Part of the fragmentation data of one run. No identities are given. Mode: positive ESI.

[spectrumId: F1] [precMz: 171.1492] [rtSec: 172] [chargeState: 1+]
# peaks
53.940[3]
55.055[11]
69.071[3]
72.045[61]
83.086[17]
88.953[2]
89.072[63]
97.008[6]
103.940[3]
126.956[6]
130.008[3]
135.117[3]
144.966[5]
147.964[1]
148.019[6]
171.149[100]

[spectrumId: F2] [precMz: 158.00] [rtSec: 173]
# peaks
78.998[14]
97.008[46]
106.992[27]
125.003[100]
139.018[5]
148.019[3]
158.003[2]

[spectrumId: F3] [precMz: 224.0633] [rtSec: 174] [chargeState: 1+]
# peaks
66.038[11]
66.042[7]
79.055[4]
91.058[5]
93.070[21]
96.938[10]
102.949[10]
114.948[12]
119.050[4]
132.959[19]
155.975[62]
156.983[18]
165.055[16]
177.957[30]
200.973[74]
208.034[12]
210.012[27]
224.064[100]

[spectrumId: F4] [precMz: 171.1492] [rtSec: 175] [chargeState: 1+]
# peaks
53.940[3]
55.055[10]
69.071[4]
72.045[56]
83.086[15]
88.953[3]
89.072[65]
97.008[6]
126.956[7]
130.008[3]
144.966[4]
147.964[2]
148.019[7]
171.149[100]

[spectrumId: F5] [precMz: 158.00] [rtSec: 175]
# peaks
78.998[15]
97.008[50]
106.992[28]
125.003[100]
139.018[5]
148.019[2]
158.003[3]

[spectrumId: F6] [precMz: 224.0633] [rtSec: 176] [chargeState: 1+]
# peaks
79.055[7]
91.055[6]
93.071[24]
96.938[5]
102.949[5]
114.949[11]
132.959[20]
153.959[5]
155.975[70]
156.983[27]
158.977[5]
165.055[14]
174.993[14]
177.956[42]
200.972[88]
208.034[6]
210.012[31]
224.064[100]

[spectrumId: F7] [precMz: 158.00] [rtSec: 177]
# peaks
78.998[14]
97.008[48]
106.992[28]
125.003[100]
139.018[5]
148.019[3]
158.003[3]

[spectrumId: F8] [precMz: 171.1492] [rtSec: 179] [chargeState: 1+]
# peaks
53.940[3]
55.055[9]
69.071[3]
72.045[58]
83.086[16]
88.953[1]
89.072[58]
97.008[4]
120.024[2]
126.956[5]
128.951[1]
129.070[1]
130.008[3]
144.966[4]
148.018[9]
171.149[100]

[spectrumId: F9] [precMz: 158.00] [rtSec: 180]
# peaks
78.998[14]
97.008[47]
106.992[30]
125.003[100]
139.018[4]
148.018[3]
158.003[3]

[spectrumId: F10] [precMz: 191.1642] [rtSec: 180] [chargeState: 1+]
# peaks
57.071[17]
59.050[100]
80.946[2]
116.966[9]
120.081[2]
128.951[2]
139.018[2]
139.982[6]
167.977[20]

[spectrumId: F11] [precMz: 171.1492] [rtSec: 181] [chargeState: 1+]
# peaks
53.940[2]
55.055[11]
69.071[4]
72.045[54]
83.086[14]
88.953[3]
89.072[55]
93.070[1]
97.008[5]
103.940[1]
120.024[3]
126.956[4]
128.951[3]
130.008[3]
144.966[4]
148.019[7]
171.149[100]

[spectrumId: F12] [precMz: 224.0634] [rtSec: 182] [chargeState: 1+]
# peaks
73.047[5]
91.058[4]
93.071[17]
96.938[11]
102.949[6]
114.949[18]
132.959[18]
137.964[5]
153.959[4]
155.975[52]
156.983[24]
165.055[13]
174.993[13]
177.957[36]
200.973[100]
208.034[12]
210.012[28]
224.065[98]

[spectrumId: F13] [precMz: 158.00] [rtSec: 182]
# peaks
78.998[15]
97.008[51]
106.992[28]
125.003[100]
139.018[4]
148.019[3]
158.003[3]

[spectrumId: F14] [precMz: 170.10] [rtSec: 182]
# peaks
55.935[12]
70.958[3]
87.945[1]
88.969[6]
92.050[13]
93.058[20]
105.956[2]
113.964[2]
114.972[3]
128.951[55]
128.971[3]
146.961[54]
146.980[10]
170.096[100]

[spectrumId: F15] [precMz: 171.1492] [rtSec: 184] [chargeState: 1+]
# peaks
53.940[3]
55.055[11]
69.071[3]
72.045[57]
83.086[13]
88.953[3]
89.072[58]
93.058[1]
97.008[7]
103.940[1]
120.024[1]
121.950[1]
126.956[4]
130.008[3]
144.966[5]
146.961[1]
148.019[6]
171.149[100]

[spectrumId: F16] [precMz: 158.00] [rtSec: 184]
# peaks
78.998[15]
97.008[49]
106.992[27]
125.003[100]
139.018[5]
148.019[3]
158.003[2]

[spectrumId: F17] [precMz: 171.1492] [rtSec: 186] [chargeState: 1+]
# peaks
53.940[3]
55.055[10]
69.071[5]
72.045[56]
83.086[15]
88.953[1]
89.072[58]
97.008[6]
111.081[1]
120.024[3]
121.950[1]
126.956[5]
130.008[3]
144.966[3]
146.961[1]
147.964[1]
148.019[8]
171.149[100]

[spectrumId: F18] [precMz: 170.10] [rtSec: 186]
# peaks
55.935[12]
87.945[3]
88.969[7]
90.948[1]
92.050[14]
93.058[21]
105.955[4]
113.964[2]
114.972[4]
128.951[61]
128.971[3]
146.962[50]
146.981[11]
160.977[2]
170.097[100]

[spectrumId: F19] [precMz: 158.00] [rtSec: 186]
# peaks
78.998[14]
97.008[48]
106.992[28]
125.003[100]
139.018[5]
148.019[3]
158.003[2]

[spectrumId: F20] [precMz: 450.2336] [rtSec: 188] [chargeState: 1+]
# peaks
55.055[11]
83.050[18]
101.060[4]
111.045[17]
113.060[7]
127.076[4]
129.055[4]
155.070[63]
173.081[12]
217.107[10]
389.180[9]
433.207[100]
450.233[38]

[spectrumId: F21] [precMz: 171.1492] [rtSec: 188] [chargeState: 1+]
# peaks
53.940[3]
55.055[11]
57.071[1]
69.071[4]
72.045[56]
83.086[15]
89.072[62]
97.008[6]
97.101[1]
120.024[3]
126.956[6]
144.966[5]
148.018[9]
171.149[100]

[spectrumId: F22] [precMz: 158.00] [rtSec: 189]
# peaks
78.998[14]
97.008[47]
106.992[28]
125.003[100]
139.018[5]
148.019[3]
158.003[3]

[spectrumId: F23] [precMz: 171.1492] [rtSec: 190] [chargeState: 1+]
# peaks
53.940[3]
55.055[10]
69.071[4]
72.045[58]
83.086[14]
88.953[2]
89.072[58]
97.008[6]
103.940[1]
120.024[3]
126.956[5]
130.008[3]
144.966[4]
147.963[2]
148.019[9]
153.128[1]
171.149[100]

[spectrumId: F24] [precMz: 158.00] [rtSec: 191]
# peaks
78.998[15]
97.008[51]
106.992[29]
125.003[100]
139.018[5]
148.019[3]
158.003[3]

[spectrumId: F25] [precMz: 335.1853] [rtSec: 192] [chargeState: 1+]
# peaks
71.086[21]
99.081[22]
121.066[6]
137.060[6]
175.864[4]
189.057[5]
217.122[5]
219.103[6]
235.097[30]
235.134[23]
245.118[20]
247.098[4]
247.133[4]
271.170[5]
289.180[29]
307.192[6]
317.175[17]
335.185[100]

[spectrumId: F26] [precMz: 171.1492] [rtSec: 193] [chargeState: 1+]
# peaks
53.940[1]
55.055[10]
69.071[3]
72.045[54]
83.086[12]
88.953[2]
89.072[62]
97.008[7]
120.024[1]
126.956[4]
130.008[2]
144.966[4]
147.963[1]
148.019[9]
153.128[2]
171.149[100]

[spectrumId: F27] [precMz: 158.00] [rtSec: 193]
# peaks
78.998[14]
97.008[48]
106.992[29]
125.003[100]
139.018[4]
148.018[3]
158.003[3]

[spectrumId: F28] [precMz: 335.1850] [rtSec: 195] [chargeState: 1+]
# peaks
67.055[4]
71.086[20]
99.081[25]
147.045[4]
149.023[4]
163.039[7]
174.046[4]
217.123[6]
219.102[14]
235.096[19]
235.133[25]
245.118[30]
263.128[7]
271.170[7]
289.180[31]
299.163[6]
317.176[15]
335.185[100]

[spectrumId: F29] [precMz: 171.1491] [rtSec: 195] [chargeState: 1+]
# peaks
53.940[3]
55.055[9]
69.071[5]
72.045[51]
83.086[14]
88.953[4]
89.072[59]
97.008[6]
120.024[2]
121.950[1]
126.956[5]
130.008[4]
144.966[4]
147.964[3]
148.019[7]
171.149[100]

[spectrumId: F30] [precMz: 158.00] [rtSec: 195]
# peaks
78.998[16]
97.008[48]
102.092[2]
106.992[30]
121.008[2]
125.003[100]
139.018[4]
148.019[3]
158.003[3]

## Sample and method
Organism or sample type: Pestalotiopsis
Instrument: Q Exactive Plus
Preparation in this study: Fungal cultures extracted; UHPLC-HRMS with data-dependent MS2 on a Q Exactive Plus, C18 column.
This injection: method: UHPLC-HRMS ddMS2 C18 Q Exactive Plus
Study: environmental fungi dataset 01
Tags: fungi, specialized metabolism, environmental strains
